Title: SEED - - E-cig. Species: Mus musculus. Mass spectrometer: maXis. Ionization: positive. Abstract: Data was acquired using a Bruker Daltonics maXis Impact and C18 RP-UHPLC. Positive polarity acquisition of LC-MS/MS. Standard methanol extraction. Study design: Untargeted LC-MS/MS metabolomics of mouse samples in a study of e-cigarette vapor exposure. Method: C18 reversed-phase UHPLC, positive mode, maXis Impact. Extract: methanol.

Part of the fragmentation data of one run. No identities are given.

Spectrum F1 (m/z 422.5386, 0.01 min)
112.9916/157
131.0008/999
132.0042/48
149.0116/994
150.0170/47
167.0215/239
289.9386/53
297.9812/48
328.0036/51
329.9582/70
351.9614/82
373.9602/47
393.9705/105
415.9707/94

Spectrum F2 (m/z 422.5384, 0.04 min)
98.9766/107
112.9900/152
131.0004/999
149.0107/665
167.0221/132
318.9908/51
331.9497/83
333.9490/55
351.9672/86
373.9623/73
377.0159/62
393.9713/108
413.9754/84
415.9730/65

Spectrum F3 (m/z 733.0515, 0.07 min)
115.0358/143
131.0015/208
149.0110/172
167.0216/26
377.0151/224
386.0208/27
397.0220/23
602.0204/49
622.0272/465
623.0314/68
624.0339/26
644.0105/999
645.0113/92

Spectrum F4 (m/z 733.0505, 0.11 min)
115.0357/85
131.0006/163
149.0113/94
167.0220/22
377.0172/169
386.0216/42
602.0178/32
622.0290/371
623.0331/56
644.0096/999
645.0159/107
697.9966/25

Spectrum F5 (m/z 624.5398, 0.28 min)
331.9539/15
351.9583/11
393.9689/26
413.9757/18
415.9720/16
455.9874/21
475.9939/26
477.9885/42
540.0052/124
541.0079/17
558.0161/46
622.0287/999
623.0318/184

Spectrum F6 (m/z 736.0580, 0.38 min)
115.0359/149
386.0244/19
622.0300/37
644.0113/999
645.0136/147
646.0220/15

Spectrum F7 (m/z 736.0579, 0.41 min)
115.0366/134
131.0018/26
149.0112/18
377.0155/39
622.0284/88
623.0274/15
644.0109/999
645.0140/148
646.0152/18

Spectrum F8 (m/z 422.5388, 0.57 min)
98.9743/118
112.9897/122
131.0004/999
149.0112/739
167.0204/121
246.9917/88
331.9461/82
377.0090/125
413.9751/135
415.9753/73

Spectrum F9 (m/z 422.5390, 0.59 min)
100.9894/104
112.9890/102
119.0015/79
131.0008/999
149.0117/601
167.0230/216
351.9636/73
393.9754/186
395.9670/72

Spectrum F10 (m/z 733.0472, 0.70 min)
115.0351/133
131.0019/68
149.0126/78
377.0164/146
602.0190/24
622.0271/246
623.0384/31
644.0093/999
645.0170/71

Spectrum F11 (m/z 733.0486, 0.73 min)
115.0359/139
130.9992/87
149.0105/87
167.0224/34
377.0139/93
378.0193/20
602.0209/42
622.0287/318
623.0337/59
624.0302/24
644.0111/999
645.0115/103

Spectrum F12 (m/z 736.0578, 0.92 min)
115.0360/109
131.0008/72
149.0117/92
167.0207/24
377.0169/112
386.0152/15
602.0217/26
622.0286/229
623.0304/52
644.0115/999
645.0108/128
646.0224/20

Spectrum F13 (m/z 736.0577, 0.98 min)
112.9894/18
115.0358/86
131.0017/128
149.0114/58
167.0222/28
377.0177/125
378.0186/27
386.0235/18
622.0288/336
623.0266/47
644.0110/999
645.0178/135
646.0125/31

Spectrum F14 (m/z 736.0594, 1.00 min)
115.0357/194
130.9999/125
149.0104/65
167.0243/26
377.0174/81
602.0220/27
622.0287/312
623.0242/38
644.0092/999
645.0133/139
646.0255/38

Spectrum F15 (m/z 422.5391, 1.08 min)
98.9758/80
112.9900/116
131.0015/999
132.0026/62
149.0109/464
167.0220/131
269.9421/43
289.9372/43
291.9363/42
331.9540/49
353.9468/43
393.9684/81
413.9791/70
415.9656/64

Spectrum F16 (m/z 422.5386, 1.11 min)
98.9748/69
112.9887/130
131.0007/999
149.0112/667
167.0214/176
276.9709/50
287.9533/58
297.9808/74
311.9487/54
331.9535/61
352.9386/52
393.9723/174
413.9727/90
415.9769/113

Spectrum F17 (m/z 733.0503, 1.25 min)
115.0344/121
131.0012/169
149.0103/124
167.0201/39
223.0498/23
377.0180/130
378.0173/18
602.0272/55
622.0289/376
623.0322/63
641.0114/32
644.0114/999
644.0965/18
645.0179/75

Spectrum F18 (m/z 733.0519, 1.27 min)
112.9922/15
115.0364/110
131.0010/140
149.0109/131
167.0234/51
169.0148/18
376.7407/16
377.0167/142
386.0153/19
602.0231/50
622.0279/384
623.0330/62
644.0119/999
645.0115/86

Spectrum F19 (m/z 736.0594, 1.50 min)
115.0346/107
131.0002/104
149.0119/87
167.0230/41
377.0178/119
602.0271/46
622.0277/269
623.0316/33
644.0096/999
645.0108/167
646.0175/37

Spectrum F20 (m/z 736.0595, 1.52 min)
115.0355/89
131.0011/114
149.0117/81
167.0226/32
377.0171/124
602.0215/43
622.0264/260
623.0307/47
644.0107/999
645.0105/147
646.0146/19

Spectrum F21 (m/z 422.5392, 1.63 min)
98.9747/176
112.9903/200
131.0005/999
149.0111/884
167.0224/290
269.9375/89
289.9488/67
308.9938/88
311.9444/68
331.9483/81
373.9643/102
393.9727/145
413.9822/124
415.9733/138

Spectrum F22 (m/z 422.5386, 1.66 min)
98.9753/137
100.9911/85
112.9903/149
131.0007/999
134.9981/61
149.0109/572
167.0235/109
289.9434/119
308.9924/59
331.9550/79
373.9663/69
393.9707/135
413.9795/90
415.9811/67

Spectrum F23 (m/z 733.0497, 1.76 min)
115.0369/91
131.0007/160
149.0119/147
167.0213/30
377.0151/170
602.0237/60
622.0287/458
623.0313/56
644.0110/999
645.0117/79

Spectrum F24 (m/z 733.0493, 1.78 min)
115.0358/90
131.0005/173
149.0124/134
167.0230/56
377.0183/142
386.0263/18
602.0206/48
622.0302/369
623.0291/56
644.0106/999
645.0132/69

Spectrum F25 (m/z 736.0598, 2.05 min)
115.0357/109
130.9993/109
149.0104/122
377.0199/117
602.0197/22
622.0284/406
623.0323/62
644.0101/999
645.0091/140

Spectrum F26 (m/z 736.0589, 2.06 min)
112.9906/19
115.0362/105
130.9992/134
149.0097/73
150.0121/16
167.0226/26
377.0163/108
602.0242/28
622.0305/282
623.0331/54
644.0110/999
645.0121/122
646.0117/14

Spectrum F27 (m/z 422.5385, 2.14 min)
58.9615/68
98.9746/159
100.9927/86
112.9905/94
131.0002/999
149.0118/790
167.0198/188
289.9462/77
331.9556/87
351.9568/68
373.9624/62
393.9747/72
413.9912/65
415.9730/86

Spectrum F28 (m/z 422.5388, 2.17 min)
56.9671/46
98.9741/106
112.9906/65
116.9861/62
131.0011/999
149.0109/771
167.0229/191
223.0478/44
289.9427/43
298.9844/43
331.9509/52
393.9691/139
395.9704/45
415.9771/70

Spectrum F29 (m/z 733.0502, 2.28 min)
115.0364/142
131.0001/149
149.0111/161
377.0186/226
602.0277/53
622.0293/476
623.0356/107
644.0121/999
645.0134/99

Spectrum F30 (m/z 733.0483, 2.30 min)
115.0360/96
131.0014/202
149.0103/113
167.0218/44
377.0180/272
386.0253/25
602.0159/43
622.0282/529
623.0297/84
640.9977/26
644.0107/999
645.0108/92

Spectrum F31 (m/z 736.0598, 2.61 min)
115.0360/99
131.0005/147
149.0116/147
167.0186/24
377.0168/172
386.0225/20
602.0239/41
622.0273/444
623.0410/60
641.0027/16
641.5252/18
644.0114/999
645.0157/156
646.0150/33

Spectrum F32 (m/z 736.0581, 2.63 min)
112.9928/18
115.0358/63
131.0005/164
149.0114/106
377.0183/93
602.0279/46
622.0263/419
623.0344/72
644.0119/999
645.0113/144
646.0056/18
697.9940/17

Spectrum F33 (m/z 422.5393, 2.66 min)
98.9742/56
100.9888/55
112.9897/146
131.0009/999
149.0111/746
167.0222/243
287.9502/70
288.9919/50
289.9417/54
331.9541/103
351.9611/92
393.9721/89
413.9780/52
415.9701/85

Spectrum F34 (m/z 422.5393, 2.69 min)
98.9759/66
100.9899/72
112.9900/132
131.0001/999
149.0117/780
153.0066/58
167.0237/120
291.9428/50
328.9988/56
331.9555/82
351.9619/54
353.9570/52
393.9671/152
413.9797/50

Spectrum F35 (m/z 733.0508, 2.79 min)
115.0364/144
131.0005/206
149.0114/167
167.0204/60
377.0168/249
386.0196/55
602.0234/63
622.0315/546
623.0355/68
641.5116/25
644.0121/999
645.0161/86
697.9785/25

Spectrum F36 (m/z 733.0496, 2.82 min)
115.0344/126
131.0005/226
149.0112/188
167.0218/39
377.0167/248
386.0183/24
602.0239/102
622.0267/659
623.0301/83
624.0287/24
644.0091/999
645.0145/102
697.9843/22

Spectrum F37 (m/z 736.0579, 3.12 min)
115.0357/194
131.0009/222
149.0118/150
151.0042/26
167.0233/41
377.0195/195
386.0193/24
602.0213/103
622.0282/632
623.0312/86
644.0109/999
645.0141/212
646.0105/52

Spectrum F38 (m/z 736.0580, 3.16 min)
115.0358/96
131.0007/179
149.0104/97
167.0232/63
377.0175/247
386.0228/24
602.0258/57
622.0288/567
623.0371/99
641.0016/33
644.0101/999
645.0116/129
646.0065/24

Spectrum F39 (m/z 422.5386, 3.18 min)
58.9623/47
98.9742/183
100.9902/57
112.9907/114
131.0007/999
149.0114/661
167.0231/164
243.9424/47
269.9354/51
329.9544/47
331.9520/71
351.9574/71
393.9731/129
413.9786/84

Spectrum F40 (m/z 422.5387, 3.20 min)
58.9618/66
98.9742/131
112.9901/186
131.0003/999
134.9938/69
149.0119/786
150.0140/79
167.0206/275
287.9492/73
331.9554/86
393.9695/152
395.9584/65
413.9803/119
415.9714/74

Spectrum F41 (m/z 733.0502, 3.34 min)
115.0368/158
131.0009/245
149.0121/225
167.0200/96
376.7645/33
377.0157/278
379.0122/33
602.0242/122
622.0296/957
623.0344/110
641.0062/47
644.0116/999
645.0154/153

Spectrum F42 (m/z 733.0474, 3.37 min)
115.0354/132
131.0014/293
149.0108/173
167.0218/65
377.0168/283
602.0147/63
622.0293/757
623.0377/82
640.9988/37
644.0109/999
645.0161/108
697.9909/26

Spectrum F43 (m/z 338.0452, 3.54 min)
131.0010/953
132.0043/56
149.0106/820
151.0073/999
152.0062/46
167.0239/198
169.0179/485
170.0172/59
173.0125/49
244.9964/176
263.0036/192

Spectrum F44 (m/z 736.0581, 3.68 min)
112.9892/27
115.0365/112
130.9997/190
132.0042/33
149.0111/169
167.0216/54
377.0158/188
386.0215/25
602.0190/85
622.0283/616
623.0357/61
644.0120/999
645.0101/126

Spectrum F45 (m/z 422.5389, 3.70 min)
82.9815/62
98.9734/100
112.9901/169
131.0012/999
132.0032/58
134.9927/56
149.0118/797
167.0201/218
223.0465/71
331.9547/72
351.9573/72
393.9741/160
413.9764/80
415.9677/84

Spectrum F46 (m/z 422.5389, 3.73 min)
58.9616/54
98.9738/132
100.9867/48
112.9906/142
131.0009/999
132.0045/63
134.9951/56
149.0121/750
167.0209/221
331.9563/67
351.9602/82
393.9682/95
413.9750/74
415.9716/57

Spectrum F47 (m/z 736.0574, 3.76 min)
115.0377/59
131.0019/158
149.0119/138
167.0231/91
377.0156/161
602.0246/55
622.0305/469
623.0292/45
644.0111/999
645.0081/149
646.0057/28

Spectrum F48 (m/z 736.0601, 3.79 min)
115.0354/142
131.0014/157
149.0104/123
167.0232/67
377.0172/214
386.0207/32
602.0206/68
622.0287/569
623.0286/132
644.0093/999
644.0888/29
645.0165/156

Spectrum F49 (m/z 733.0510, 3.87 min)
115.0371/122
131.0014/308
149.0099/260
167.0241/66
377.0168/364
602.0187/109
622.0285/866
623.0305/102
644.0103/999
645.0143/114

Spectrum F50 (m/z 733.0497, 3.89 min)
115.0352/118
131.0010/259
132.0026/31
149.0108/164
167.0219/67
377.0151/371
378.0108/40
386.0230/32
602.0261/64
622.0287/730
623.0334/85
640.9997/45
644.0098/999
645.0159/80

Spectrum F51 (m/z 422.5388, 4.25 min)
98.9746/98
100.9922/56
112.9900/92
131.0010/999
149.0119/691
167.0222/153
291.9375/48
331.9528/75
351.9582/64
373.9659/46
377.0123/58
393.9661/89
413.9746/44
414.9854/40

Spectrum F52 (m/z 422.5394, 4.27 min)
98.9753/51
100.9912/71
112.9917/110
131.0010/999
149.0113/581
150.0157/78
151.0086/52
167.0194/118
290.9229/52
331.9589/121
391.9718/59
393.9704/104
413.9728/61
415.9761/60

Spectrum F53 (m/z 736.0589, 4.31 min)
115.0359/182
130.9999/232
149.0134/113
167.0234/36
377.0156/192
602.0290/40
622.0300/518
623.0306/146
641.0052/36
644.0103/999
645.0140/180

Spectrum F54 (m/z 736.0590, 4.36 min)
115.0352/145
131.0000/245
149.0113/115
167.0228/86
377.0157/291
378.0227/31
602.0173/63
622.0295/560
623.0309/132
644.0127/999
645.0125/153

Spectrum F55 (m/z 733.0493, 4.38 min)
115.0352/152
131.0005/433
132.0024/41
149.0114/216
167.0207/57
377.0157/344
540.0024/43
602.0256/63
622.0298/924
623.0340/144
644.0108/999
645.0115/115

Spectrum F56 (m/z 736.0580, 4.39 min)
115.0351/110
131.0000/162
149.0102/185
377.0159/227
602.0212/51
622.0295/575
623.0336/86
644.0101/999
645.0138/154
646.0189/40
679.9796/35

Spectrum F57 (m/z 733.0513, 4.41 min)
115.0366/126
131.0014/252
149.0103/147
167.0210/35
377.0166/405
386.0229/32
602.0244/108
622.0275/712
623.0314/59
644.0093/999
645.0050/47

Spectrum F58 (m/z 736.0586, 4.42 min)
115.0356/107
130.9996/178
149.0114/118
167.0220/66
377.0134/182
386.0121/33
602.0234/57
622.0259/514
623.0312/78
644.0101/999
645.0125/161

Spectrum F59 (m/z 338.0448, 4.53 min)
100.9888/41
131.0014/628
149.0115/606
151.0077/999
153.0010/47
167.0237/123
169.0182/278
244.9917/152
263.0060/103

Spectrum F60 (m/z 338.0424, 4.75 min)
112.9897/44
131.0005/821
132.0069/48
149.0120/867
151.0071/999
153.0033/44
167.0222/274
169.0185/386
244.9951/111
263.0053/255

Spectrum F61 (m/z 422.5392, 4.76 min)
98.9753/103
112.9892/206
131.0010/999
132.0044/64
149.0111/704
151.0088/79
167.0227/219
289.9430/55
331.9522/83
351.9667/45
371.9706/45
393.9666/124
413.9754/61
415.9752/74

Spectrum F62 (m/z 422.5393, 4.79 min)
98.9741/78
112.9925/136
131.0009/999
149.0105/791
167.0230/175
169.0212/73
290.9298/63
317.9921/76
331.9534/100
333.9594/64
351.9622/92
393.9680/213
413.9790/73
415.9735/69

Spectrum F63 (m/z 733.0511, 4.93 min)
115.0367/119
131.0007/205
149.0088/198
151.0070/48
167.0232/74
184.0732/57
377.0170/159
602.0159/64
622.0291/557
623.0343/91
644.0112/999
645.0167/112

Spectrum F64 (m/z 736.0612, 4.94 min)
115.0388/78
131.0009/125
149.0121/119
167.0220/33
377.0157/116
602.0231/41
622.0303/359
623.0359/36
644.0100/999
645.0151/150

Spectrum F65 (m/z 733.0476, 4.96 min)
115.0355/173
131.0004/259
149.0123/183
151.0071/72
167.0229/61
184.0710/49
377.0170/203
602.0211/80
622.0234/564
623.0309/92
624.0387/44
641.0038/71
644.0095/999

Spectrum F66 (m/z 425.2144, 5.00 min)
98.9748/202
112.9908/95
131.0002/999
132.0046/97
134.9919/103
149.0122/818
151.0111/99
167.0231/222
312.9453/135
331.9523/124
351.9589/105
393.9707/210
413.9733/171
415.9743/132

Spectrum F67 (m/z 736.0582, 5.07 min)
115.0360/206
131.0001/245
149.0116/123
377.0180/170
602.0322/58
622.0273/484
623.0284/51
644.0117/999
644.9645/50
645.0196/92

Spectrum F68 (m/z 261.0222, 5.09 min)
74.9320/27
98.9750/83
100.9910/26
112.9910/54
116.9836/23
131.0006/999
132.0051/32
149.0106/811
166.9777/102
167.0219/205
168.9748/35
184.9874/69
186.9882/33
223.0491/26

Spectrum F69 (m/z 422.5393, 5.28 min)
98.9755/128
131.0001/999
132.0059/52
149.0115/811
150.0167/54
151.0190/54
167.0198/112
289.9437/67
291.9330/47
329.9538/52
331.9520/95
393.9728/115
413.9744/78
415.9740/84

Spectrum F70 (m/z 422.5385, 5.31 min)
82.9818/45
86.9753/59
98.9743/85
112.9924/124
131.0003/999
149.0111/696
167.0237/108
289.9473/57
290.9304/49
331.9514/92
351.9597/64
393.9703/105
413.9806/64
415.9725/107

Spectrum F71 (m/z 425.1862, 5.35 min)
98.9752/106
112.9906/158
131.0012/999
149.0112/897
151.0141/76
167.0220/136
289.9419/83
295.0792/84
313.0968/94
321.1344/105
351.1491/81
363.1780/73
369.1626/99
393.9704/84

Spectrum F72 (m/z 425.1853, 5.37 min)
58.9618/75
100.9900/100
112.9904/176
116.9830/84
131.0002/999
134.9903/70
149.0117/869
151.0048/84
167.0224/196
331.9548/152
351.9619/89
371.9654/100
373.9662/72
415.9803/107

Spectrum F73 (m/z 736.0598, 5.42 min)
115.0383/114
131.0020/160
149.0094/84
184.0722/53
377.0170/87
602.0379/55
622.0306/284
623.0221/44
644.0125/999
645.0159/84
646.0125/40

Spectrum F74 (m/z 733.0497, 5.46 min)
112.9891/60
115.0369/128
131.0007/240
149.0105/145
151.0042/88
167.0251/61
184.0790/64
377.0131/182
622.0294/856
623.0406/89
644.0082/999
645.0140/124

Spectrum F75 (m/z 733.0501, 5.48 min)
115.0349/116
130.9996/168
149.0101/125
151.0067/46
184.0683/44
377.0187/222
386.0215/48
622.0278/391
623.0306/77
644.0096/999
645.0137/116

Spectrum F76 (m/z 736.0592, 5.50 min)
115.0374/125
130.9993/135
149.0141/94
377.0172/106
540.0039/36
622.0307/251
644.0099/999
645.0139/201

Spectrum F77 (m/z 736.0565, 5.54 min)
115.0353/133
131.0003/121
149.0124/145
184.0694/76
377.0189/100
622.0330/277
623.0298/78
644.0096/999
645.0076/169

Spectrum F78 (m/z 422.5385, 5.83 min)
98.9736/117
112.9908/107
131.0016/999
132.0047/128
134.9914/57
149.0111/795
167.0223/149
269.9365/76
291.9399/57
393.9713/88
413.9809/105
415.9786/54

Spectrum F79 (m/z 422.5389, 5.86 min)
58.9618/47
82.9818/71
98.9757/56
100.9937/53
112.9923/89
131.0008/999
132.0067/53
149.0114/670
167.0191/133
290.9321/41
331.9508/68
351.9596/48
393.9672/148
413.9734/77

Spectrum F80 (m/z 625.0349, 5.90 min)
331.9519/11
393.9710/21
413.9760/15
415.9718/18
455.9861/19
475.9933/24
477.9892/38
540.0059/110
541.0082/16
558.0165/35
622.0291/999
623.0321/193

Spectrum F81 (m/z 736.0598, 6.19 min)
115.0360/126
130.9991/114
184.0503/58
184.0722/318
622.0300/209
623.0368/52
644.0092/999
645.0178/125

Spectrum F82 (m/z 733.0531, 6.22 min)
115.0366/199
131.0006/123
151.0099/61
184.0733/439
377.0195/74
622.0298/332
644.0101/999
645.0189/101

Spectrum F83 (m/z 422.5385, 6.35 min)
98.9763/189
112.9909/224
131.0001/999
149.0105/907
151.0143/121
167.0213/226
269.9409/105
274.9334/99
393.9680/171
415.9631/91

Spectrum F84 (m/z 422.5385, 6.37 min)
112.9888/88
131.0012/999
149.0107/633
167.0205/178
223.0440/72
311.9502/82
413.9820/72

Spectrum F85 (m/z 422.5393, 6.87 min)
112.9894/273
131.0003/999
149.0100/748
167.0232/132
331.9539/122
351.9574/109
393.9647/172

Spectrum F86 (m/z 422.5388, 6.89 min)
112.9901/111
131.0009/999
134.9954/130
149.0099/634
167.0219/164
298.9850/90
353.9485/170
373.9607/94

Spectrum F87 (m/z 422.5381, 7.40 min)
98.9745/311
131.0025/999
149.0105/486
167.0188/226

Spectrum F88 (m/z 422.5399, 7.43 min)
112.9921/193
131.0008/929
149.0119/999
167.0218/269

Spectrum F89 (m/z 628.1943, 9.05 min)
223.0641/697
225.0452/245
266.9984/141
281.0500/232
285.0076/279
299.0616/530
300.0580/172
341.0196/143
355.0705/999
356.0688/404
357.0677/241
359.0284/221
371.1043/272
372.1010/147

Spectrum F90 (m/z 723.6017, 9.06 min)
184.0718/28
723.6003/999

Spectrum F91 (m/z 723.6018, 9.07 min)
184.0738/34
284.8108/6
723.6017/999
